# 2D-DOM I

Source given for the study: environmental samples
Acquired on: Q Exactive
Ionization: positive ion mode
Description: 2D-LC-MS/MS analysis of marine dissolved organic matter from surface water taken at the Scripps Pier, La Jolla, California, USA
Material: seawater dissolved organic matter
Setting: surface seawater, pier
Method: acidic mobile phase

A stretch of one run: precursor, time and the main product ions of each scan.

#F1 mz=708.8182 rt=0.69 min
{"mz": [90.9771, 158.9637, 164.9205, 226.9507, 232.9079, 254.8995, 300.8951, 322.8865, 362.8576, 368.8824, 390.8534, 430.8468, 436.8701, 458.8491, 504.8574], "RelativeIntensity": [57, 43, 429, 51, 1000, 43, 958, 41, 54, 447, 34, 36, 417, 34, 129]}

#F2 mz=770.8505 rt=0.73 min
{"mz": [90.9771, 158.9641, 226.9515, 294.9389, 362.9263, 430.9138], "RelativeIntensity": [316, 403, 1000, 43, 245, 132]}

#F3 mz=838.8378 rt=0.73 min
{"mz": [90.9771, 158.9641, 226.9515, 294.9393, 362.9264, 430.9139], "RelativeIntensity": [254, 390, 1000, 53, 252, 224]}

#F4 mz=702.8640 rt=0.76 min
{"mz": [90.9772, 158.9641, 226.9515, 294.9389, 362.9263, 430.9137], "RelativeIntensity": [340, 439, 1000, 69, 222, 65]}

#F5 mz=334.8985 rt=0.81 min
{"mz": [88.9786, 90.9771, 128.0821, 135.0033, 164.9200, 166.1727, 181.1116, 216.9836, 266.9146, 267.0408, 334.8986], "RelativeIntensity": [45, 49, 28, 32, 66, 27, 30, 52, 73, 38, 1000]}

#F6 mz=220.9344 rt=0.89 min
{"mz": [88.9787, 90.9772, 175.1230, 202.9223, 203.0816, 203.1182], "RelativeIntensity": [45, 1000, 47, 93, 79, 97]}

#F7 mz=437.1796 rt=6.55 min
{"mz": [109.0651, 267.1371, 269.1531, 295.1693, 313.1435, 313.1798, 323.1281, 327.1586, 341.1377, 341.1762, 355.1542, 355.1921, 359.1498, 359.1871, 373.1641, 383.1862, 391.1746, 401.1553, 405.1528, 419.1660, 420.1660, 437.1840], "RelativeIntensity": [124, 102, 89, 88, 128, 146, 88, 100, 140, 100, 97, 93, 117, 95, 109, 102, 132, 101, 160, 206, 93, 1000]}

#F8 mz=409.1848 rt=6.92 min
{"mz": [131.0857, 157.1016, 165.0913, 183.1170, 229.1227, 239.1433, 267.1369, 281.1535, 285.1486, 299.1645, 313.1418, 327.1594, 331.1540, 345.1318, 345.1699, 356.1564, 359.1482, 363.1804, 373.1651, 374.1688, 377.1598, 391.1732], "RelativeIntensity": [399, 376, 378, 464, 422, 451, 527, 375, 576, 559, 461, 398, 751, 371, 706, 394, 420, 463, 628, 373, 593, 1000]}

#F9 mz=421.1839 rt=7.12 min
{"mz": [123.0805, 209.1327, 241.1221, 241.1592, 269.1528, 279.1386, 283.1320, 297.1494, 311.1646, 315.1594, 329.1749, 343.1543, 357.1685, 357.2077, 361.1638, 371.1473, 377.1945, 385.1639, 385.2048, 389.1633, 403.1729, 421.1884], "RelativeIntensity": [48, 49, 61, 51, 61, 56, 49, 60, 70, 63, 49, 60, 97, 75, 53, 69, 59, 80, 54, 127, 131, 1000]}

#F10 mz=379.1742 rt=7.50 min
{"mz": [173.0962, 213.1281, 241.1225, 255.1377, 269.1540, 273.1488, 283.1328, 287.1643, 297.1491, 301.1443, 305.1380, 315.1595, 315.1945, 316.1627, 319.1524, 333.1693, 335.1830, 343.1530, 343.1906, 361.1622, 361.2015, 379.1731], "RelativeIntensity": [66, 83, 82, 86, 138, 108, 104, 97, 110, 124, 63, 124, 77, 60, 90, 117, 60, 69, 89, 145, 95, 1000]}

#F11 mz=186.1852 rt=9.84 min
{"mz": [116.1074, 186.1854], "RelativeIntensity": [249, 1000]}

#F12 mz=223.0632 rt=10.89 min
{"mz": [82.0917, 89.0601, 93.0705, 99.8744, 102.0675, 149.0235, 223.0636], "RelativeIntensity": [131, 273, 372, 134, 144, 413, 1000]}
